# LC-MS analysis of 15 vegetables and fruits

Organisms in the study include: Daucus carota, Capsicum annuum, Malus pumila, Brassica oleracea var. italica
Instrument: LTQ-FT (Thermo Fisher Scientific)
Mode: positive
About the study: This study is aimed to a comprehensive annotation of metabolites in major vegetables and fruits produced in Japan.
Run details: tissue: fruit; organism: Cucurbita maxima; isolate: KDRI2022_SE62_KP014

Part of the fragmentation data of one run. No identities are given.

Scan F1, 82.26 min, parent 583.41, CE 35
209.07   40, 221.12   132, 246.99   32, 375.24   39, 377.29   73, 385.34   54, 399.28   51, 425.35   135, 477.36   53, 491.31   999, 565.46   144

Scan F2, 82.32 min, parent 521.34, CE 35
183.94   999, 185.07   232, 502.55   197, 503.36   530

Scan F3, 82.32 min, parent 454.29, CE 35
313.32   164, 314.25   999, 437.27   66

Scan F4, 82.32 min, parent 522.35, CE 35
183.96   981, 184.98   460, 186.06   327, 504.32   999

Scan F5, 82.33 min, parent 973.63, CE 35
425.16   503, 429.08   378, 614.26   410, 645.29   999, 759.54   409, 787.77   503, 929.21   775, 957.58   596

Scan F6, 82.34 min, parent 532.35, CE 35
192.06   427, 208.13   157, 238.32   222, 240.85   153, 280.33   265, 282.45   700, 302.78   159, 308.06   258, 313.16   999, 320.09   212, 329.03   179, 335.19   449, 345.49   159, 353.14   650, 357.70   200, 405.84   385, 472.58   266, 491.00   176, 503.31   266, 514.27   448, 515.36   251, 532.60   480

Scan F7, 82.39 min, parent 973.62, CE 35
483.36   219, 585.47   273, 651.12   216, 655.08   110, 685.43   176, 701.14   328, 820.58   232, 954.61   999

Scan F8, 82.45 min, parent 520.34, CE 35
183.98   939, 184.99   463, 185.99   321, 502.34   70, 504.36   999

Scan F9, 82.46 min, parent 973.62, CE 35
353.45   246, 493.50   202, 553.22   312, 662.28   726, 675.12   241, 683.62   396, 783.43   444, 803.52   953, 854.10   999, 941.50   468

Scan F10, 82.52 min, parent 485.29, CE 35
193.20   101, 207.06   63, 222.16   227, 267.08   71, 279.79   253, 302.35   86, 341.10   325, 353.41   86, 357.18   82, 386.41   110, 397.26   212, 399.02   77, 411.34   135, 425.40   152, 436.44   110, 437.43   89, 439.38   67, 449.23   74, 453.17   140, 457.21   179, 467.31   999, 470.95   148

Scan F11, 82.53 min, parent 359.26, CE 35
251.25   148, 265.27   123, 323.24   55, 341.23   999, 350.40   39

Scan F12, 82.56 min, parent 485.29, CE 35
264.24   117, 294.84   200, 325.07   375, 326.27   120, 333.88   100, 354.99   240, 369.12   511, 375.57   91, 377.01   190, 393.91   122, 397.28   330, 420.99   127, 422.22   117, 425.23   279, 427.39   137, 431.36   129, 447.28   90, 451.29   181, 453.14   273, 453.78   447, 467.25   999, 475.83   454

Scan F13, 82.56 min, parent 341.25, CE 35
247.23   33, 307.29   62, 325.28   999

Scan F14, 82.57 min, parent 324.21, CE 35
212.09   34, 268.11   999

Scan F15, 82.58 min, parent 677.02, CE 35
285.34   333, 310.91   326, 314.95   422, 321.38   315, 380.81   497, 409.40   470, 474.57   330, 479.12   717, 495.50   255, 503.02   273, 526.49   875, 537.44   360, 546.57   441, 596.18   295, 597.25   589, 605.42   288, 618.21   263, 627.11   434, 640.91   496, 653.52   465, 658.38   626, 659.41   999

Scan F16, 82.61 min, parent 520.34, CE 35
183.95   999, 502.35   614

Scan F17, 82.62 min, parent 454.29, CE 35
313.23   999, 436.11   60

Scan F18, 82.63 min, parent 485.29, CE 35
224.04   251, 253.30   271, 261.35   336, 266.94   265, 271.18   396, 304.26   263, 309.30   773, 325.30   422, 335.49   434, 337.12   234, 369.21   343, 381.14   283, 384.79   993, 395.17   283, 407.36   242, 409.76   487, 412.22   235, 427.39   352, 443.59   374, 449.33   266, 452.95   569, 467.44   999

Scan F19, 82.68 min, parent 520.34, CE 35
183.95   999, 502.30   575

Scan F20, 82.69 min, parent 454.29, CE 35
313.28   999, 408.20   30, 436.22   66

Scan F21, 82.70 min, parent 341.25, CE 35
307.30   84, 325.29   999

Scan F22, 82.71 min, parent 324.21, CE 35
212.00   40, 268.10   999

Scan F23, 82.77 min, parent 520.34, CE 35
183.94   999, 502.33   594

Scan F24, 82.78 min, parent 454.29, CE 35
313.24   999, 436.19   127

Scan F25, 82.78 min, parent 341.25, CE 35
307.29   66, 325.18   999

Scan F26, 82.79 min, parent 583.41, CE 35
207.22   38, 221.01   60, 235.25   52, 260.14   37, 283.21   47, 284.23   51, 285.08   53, 303.26   44, 353.35   48, 359.25   49, 364.24   82, 377.20   45, 390.17   39, 399.33   50, 425.33   145, 443.64   67, 491.43   999, 537.13   41, 547.42   49, 564.87   49, 565.51   300, 566.47   40

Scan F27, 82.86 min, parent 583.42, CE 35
207.13   69, 221.11   84, 263.46   47, 269.32   47, 275.37   43, 303.21   45, 359.45   63, 364.18   66, 364.99   52, 377.28   44, 385.40   49, 391.50   46, 399.52   142, 425.28   82, 430.41   64, 449.25   45, 491.40   999, 525.35   85, 545.30   62, 547.02   79, 565.46   427, 573.66   72

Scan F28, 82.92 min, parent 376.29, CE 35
122.85   133, 150.28   87, 157.04   118, 165.14   65, 168.98   63, 170.86   98, 191.25   128, 265.14   65, 288.11   85, 303.12   69, 305.45   90, 306.99   94, 308.21   158, 327.10   320, 332.52   125, 341.14   999, 345.23   183, 348.18   61, 349.86   75, 355.23   119, 358.01   497, 359.00   707

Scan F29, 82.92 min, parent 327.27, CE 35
128.92   47, 144.04   32, 199.98   35, 214.11   73, 228.11   46, 249.16   36, 250.18   92, 282.22   63, 292.28   63, 297.09   55, 300.25   33, 310.20   999, 311.05   64

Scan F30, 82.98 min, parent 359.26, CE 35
120.96   51, 135.03   44, 233.09   43, 247.16   57, 251.30   201, 265.17   96, 271.12   30, 313.16   33, 318.07   37, 323.31   64, 341.23   999

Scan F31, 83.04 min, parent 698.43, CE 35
247.19   59, 292.09   148, 297.17   201, 318.09   55, 339.37   391, 357.44   180, 371.97   108, 372.81   85, 452.20   156, 499.24   135, 518.49   60, 562.76   141, 629.91   97, 631.62   159, 636.19   85, 652.37   71, 657.12   59, 659.97   390, 662.18   146, 679.38   58, 680.51   999, 681.23   169

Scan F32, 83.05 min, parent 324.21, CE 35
212.03   35, 268.16   999

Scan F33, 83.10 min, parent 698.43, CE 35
224.99   88, 247.21   103, 251.17   129, 303.45   91, 357.09   427, 365.30   67, 424.37   487, 490.45   201, 501.15   88, 502.91   197, 508.35   111, 518.41   75, 527.52   92, 552.39   165, 610.75   121, 617.06   103, 639.19   67, 662.33   88, 678.54   120, 679.90   270, 680.69   999, 681.54   335

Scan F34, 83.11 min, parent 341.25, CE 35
248.31   37, 293.15   40, 306.25   37, 324.21   999

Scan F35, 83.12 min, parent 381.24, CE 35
238.36   33, 308.41   35, 320.99   68, 323.16   45, 345.12   49, 363.27   999

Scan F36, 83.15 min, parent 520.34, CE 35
184.05   999, 502.35   676

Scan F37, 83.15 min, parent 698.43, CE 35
241.02   271, 270.09   200, 273.39   211, 293.09   199, 324.75   291, 339.35   306, 357.32   254, 381.50   209, 440.32   295, 485.39   230, 506.60   253, 513.40   241, 518.86   220, 551.48   310, 597.00   182, 613.49   238, 625.93   215, 631.31   186, 638.82   600, 661.95   299, 679.81   789, 680.60   999

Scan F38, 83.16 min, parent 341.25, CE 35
247.16   33, 307.28   51, 325.26   999

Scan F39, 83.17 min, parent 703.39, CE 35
347.06   73, 541.35   999, 542.47   240

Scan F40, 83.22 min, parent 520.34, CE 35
184.02   808, 502.33   999

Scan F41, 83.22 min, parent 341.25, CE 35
307.26   74, 325.21   999

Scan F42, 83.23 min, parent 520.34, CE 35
183.95   644, 184.99   233, 503.38   999

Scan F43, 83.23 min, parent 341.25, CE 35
120.94   38, 136.08   36, 248.32   58, 293.27   50, 306.16   46, 310.96   32, 323.61   72, 324.29   999

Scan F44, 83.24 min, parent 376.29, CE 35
126.74   60, 138.63   45, 168.88   65, 185.15   57, 195.14   47, 223.10   55, 226.33   43, 236.19   55, 267.10   52, 271.17   81, 292.09   72, 296.29   63, 300.57   112, 309.11   105, 312.84   69, 327.16   161, 335.10   153, 340.63   67, 341.27   999, 344.97   83, 358.50   629, 359.35   148

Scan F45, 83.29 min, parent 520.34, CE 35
183.97   590, 502.37   999

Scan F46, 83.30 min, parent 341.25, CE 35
247.07   36, 307.16   64, 325.18   999

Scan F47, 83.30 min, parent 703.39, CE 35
347.21   75, 541.40   999, 542.52   253, 685.40   47

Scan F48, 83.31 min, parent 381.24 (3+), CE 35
291.14   34, 293.27   32, 308.38   132, 320.94   49, 345.13   72, 352.99   84, 363.25   999, 364.37   75

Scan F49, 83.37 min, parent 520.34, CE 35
184.02   215, 185.01   93, 185.91   77, 504.32   999

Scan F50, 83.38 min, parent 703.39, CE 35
347.07   123, 421.02   35, 541.34   999, 542.43   279

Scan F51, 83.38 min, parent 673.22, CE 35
212.71   82, 223.96   86, 249.40   115, 271.05   107, 281.34   87, 292.30   189, 371.45   127, 409.32   112, 415.44   82, 458.95   116, 462.86   180, 487.24   83, 502.47   93, 541.17   113, 543.20   101, 615.50   146, 635.51   186, 637.27   497, 641.21   111, 654.18   222, 655.12   999, 655.83   353

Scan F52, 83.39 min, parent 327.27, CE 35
128.92   50, 142.98   31, 214.18   32, 250.18   58, 282.20   77, 292.01   37, 310.21   999

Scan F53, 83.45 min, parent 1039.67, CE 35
502.33   352, 520.41   999, 534.31   89, 623.39   60

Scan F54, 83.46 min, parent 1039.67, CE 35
502.46   337, 503.49   217, 520.33   999, 521.31   724, 534.39   90, 624.34   80, 980.68   74, 981.47   75

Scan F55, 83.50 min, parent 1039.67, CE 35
502.40   376, 520.38   999, 534.41   86, 623.24   84

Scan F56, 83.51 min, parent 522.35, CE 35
184.00   213, 184.96   97, 186.02   55, 504.31   999

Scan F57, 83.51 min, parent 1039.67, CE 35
502.32   363, 503.27   180, 520.28   999, 521.36   488, 534.37   56, 623.20   58, 624.38   35

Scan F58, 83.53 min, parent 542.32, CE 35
483.34   999

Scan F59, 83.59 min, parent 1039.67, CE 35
502.41   359, 520.32   999, 534.35   66, 623.25   94

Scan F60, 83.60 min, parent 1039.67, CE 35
502.38   379, 503.39   145, 520.31   999, 521.30   437, 534.34   77, 623.25   98, 624.36   53

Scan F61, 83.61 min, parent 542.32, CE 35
483.29   999

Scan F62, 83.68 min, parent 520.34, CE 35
184.06   304, 502.34   999

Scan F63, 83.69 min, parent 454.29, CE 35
137.04   216, 312.24   246, 313.18   156, 319.15   563, 330.39   999, 338.10   361, 382.25   540, 395.25   117, 399.19   579, 408.55   219, 427.18   373, 436.76   975, 439.44   310, 454.21   322
